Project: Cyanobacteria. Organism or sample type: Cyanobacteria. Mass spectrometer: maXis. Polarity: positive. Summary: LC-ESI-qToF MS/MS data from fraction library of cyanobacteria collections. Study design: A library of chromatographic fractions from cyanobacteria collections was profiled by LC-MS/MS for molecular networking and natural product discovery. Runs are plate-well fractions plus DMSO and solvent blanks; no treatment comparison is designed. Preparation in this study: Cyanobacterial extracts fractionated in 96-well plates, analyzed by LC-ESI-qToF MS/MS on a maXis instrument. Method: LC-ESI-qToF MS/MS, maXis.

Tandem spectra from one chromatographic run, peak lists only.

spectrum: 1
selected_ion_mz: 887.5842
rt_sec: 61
mz: [158.965, 226.952, 288.919, 320.859, 345.213, 388.880, 419.892, 428.162, 459.226, 486.959, 487.251, 492.264, 498.900, 500.914, 519.245, 522.604, 540.010, 547.269, 575.262, 593.279, 594.272, 680.909, 702.872, 809.533, 811.568, 827.545, 828.552, 885.553]
relInt: [20, 93, 19, 20, 19, 19, 19, 19, 24, 25, 42, 20, 23, 21, 33, 20, 27, 24, 40, 37, 28, 22, 31, 32, 24, 100, 78, 20]

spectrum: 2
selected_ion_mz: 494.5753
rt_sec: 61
mz: [124.118, 173.860, 184.884, 206.984, 210.824, 220.931, 226.951, 245.797, 272.792, 288.922, 291.868, 306.881, 354.771, 355.116, 356.910, 357.148, 365.140, 386.075, 424.907, 427.071, 430.905, 436.800, 466.819, 486.840, 490.012, 492.274]
relInt: [22, 15, 21, 21, 16, 17, 31, 17, 17, 100, 15, 18, 15, 24, 26, 19, 17, 21, 15, 15, 15, 20, 17, 17, 15, 16]

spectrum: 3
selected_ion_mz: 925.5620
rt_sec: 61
mz: [185.952, 229.194, 311.107, 319.931, 328.972, 400.982, 431.843, 484.043, 489.082, 540.246, 543.224, 652.614, 677.988, 678.983, 679.876, 721.897, 760.896, 768.088, 784.184, 789.566, 837.293, 852.967, 889.577, 909.597, 922.014, 922.131, 923.012, 924.038]
relInt: [7, 7, 7, 9, 7, 10, 7, 13, 7, 7, 8, 11, 7, 9, 7, 7, 9, 10, 8, 8, 11, 10, 7, 7, 100, 8, 37, 10]

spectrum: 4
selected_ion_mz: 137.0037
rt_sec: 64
mz: [89.978, 90.981, 91.054, 97.994, 107.000, 107.072, 108.001, 108.051, 109.006, 110.006, 113.983, 115.005, 116.003, 116.059, 118.004, 120.969, 121.041, 133.003, 134.917]
relInt: [6, 4, 5, 83, 100, 6, 8, 6, 6, 6, 6, 6, 26, 6, 5, 5, 4, 4, 5]

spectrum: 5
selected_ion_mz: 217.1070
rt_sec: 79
mz: [96.101, 97.995, 98.990, 106.999, 111.048, 113.970, 115.942, 116.004, 126.992, 129.988, 131.027, 134.956, 134.989, 136.978, 137.001, 137.999, 138.996, 140.994, 146.006, 147.004, 148.003, 173.089, 176.007, 177.005, 178.946, 189.044, 215.090, 217.103]
relInt: [5, 27, 7, 24, 4, 4, 4, 14, 4, 4, 4, 11, 4, 4, 100, 22, 11, 6, 57, 17, 4, 4, 18, 11, 7, 4, 6, 17]

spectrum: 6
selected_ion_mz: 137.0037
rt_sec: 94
mz: [90.979, 94.996, 95.086, 97.995, 98.989, 100.005, 105.980, 105.994, 106.998, 107.997, 108.992, 114.988, 116.004, 116.910, 116.927, 116.968, 117.922, 121.039, 122.002, 122.969, 130.006, 134.940, 134.976]
relInt: [8, 9, 8, 100, 7, 7, 7, 9, 97, 7, 8, 8, 60, 6, 6, 8, 8, 8, 6, 11, 9, 8, 10]

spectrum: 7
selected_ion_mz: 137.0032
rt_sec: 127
mz: [59.891, 90.984, 97.994, 99.992, 100.009, 106.976, 106.999, 107.999, 110.021, 111.973, 114.986, 116.005, 124.026, 125.012, 134.939, 135.044, 137.001]
relInt: [5, 5, 100, 6, 9, 7, 87, 6, 6, 7, 8, 40, 6, 6, 6, 5, 9]

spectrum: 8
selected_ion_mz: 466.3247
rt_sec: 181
mz: [119.085, 185.014, 185.130, 187.149, 209.133, 211.146, 225.165, 227.142, 263.014, 264.017, 265.015, 295.238, 319.242, 337.252, 352.992, 391.181, 407.052, 409.046, 412.282, 413.286, 419.169, 430.294, 431.296, 445.215, 448.302, 463.117, 463.195, 464.117]
relInt: [12, 10, 10, 14, 19, 16, 10, 11, 30, 16, 9, 12, 12, 19, 9, 16, 32, 13, 100, 20, 11, 53, 17, 10, 22, 17, 12, 14]

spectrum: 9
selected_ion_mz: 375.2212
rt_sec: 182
mz: [109.073, 131.084, 139.108, 159.123, 174.061, 180.046, 199.080, 210.082, 211.125, 219.099, 233.054, 236.035, 271.209, 273.151, 277.221, 283.201, 285.110, 291.021, 293.191, 297.127, 313.181, 330.236, 332.153, 343.178, 356.194, 357.199, 373.092, 373.203]
relInt: [19, 24, 18, 17, 17, 21, 20, 22, 18, 20, 17, 17, 17, 20, 20, 18, 17, 19, 18, 19, 17, 18, 17, 17, 27, 22, 18, 100]

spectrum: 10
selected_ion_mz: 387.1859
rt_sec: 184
mz: [120.009, 121.063, 122.028, 136.975, 149.069, 151.075, 151.981, 152.134, 203.147, 205.083, 212.100, 230.958, 241.030, 243.028, 246.083, 247.095, 263.086, 285.022, 302.105, 308.981, 311.139, 341.131, 342.136, 343.141, 353.173, 361.138, 385.164, 385.199]
relInt: [32, 23, 41, 44, 23, 32, 48, 23, 24, 26, 23, 33, 100, 42, 34, 27, 26, 51, 24, 24, 41, 50, 51, 33, 29, 23, 25, 35]

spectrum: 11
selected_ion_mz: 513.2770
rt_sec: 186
mz: [128.062, 135.042, 145.098, 153.066, 162.023, 162.097, 163.995, 165.017, 165.961, 181.082, 194.124, 196.994, 219.027, 223.067, 250.033, 253.114, 373.115, 397.185, 399.158, 415.202, 417.268, 422.174, 433.233, 492.061, 497.251, 511.206, 511.241, 511.274]
relInt: [83, 74, 61, 61, 62, 62, 61, 66, 62, 62, 70, 65, 65, 68, 69, 81, 64, 65, 65, 91, 73, 78, 68, 82, 73, 70, 74, 100]

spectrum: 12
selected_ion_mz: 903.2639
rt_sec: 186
mz: [141.995, 262.961, 263.011, 264.014, 265.006, 285.022, 307.006, 308.003, 320.073, 345.168, 350.992, 351.990, 363.065, 389.193, 407.053, 408.060, 409.051, 425.242, 461.251, 463.117, 464.117, 465.115, 476.526, 478.514, 575.255, 661.297, 739.287, 901.432]
relInt: [5, 3, 41, 4, 6, 4, 6, 4, 5, 4, 31, 4, 8, 5, 35, 4, 4, 3, 3, 100, 14, 9, 3, 3, 4, 6, 3, 6]
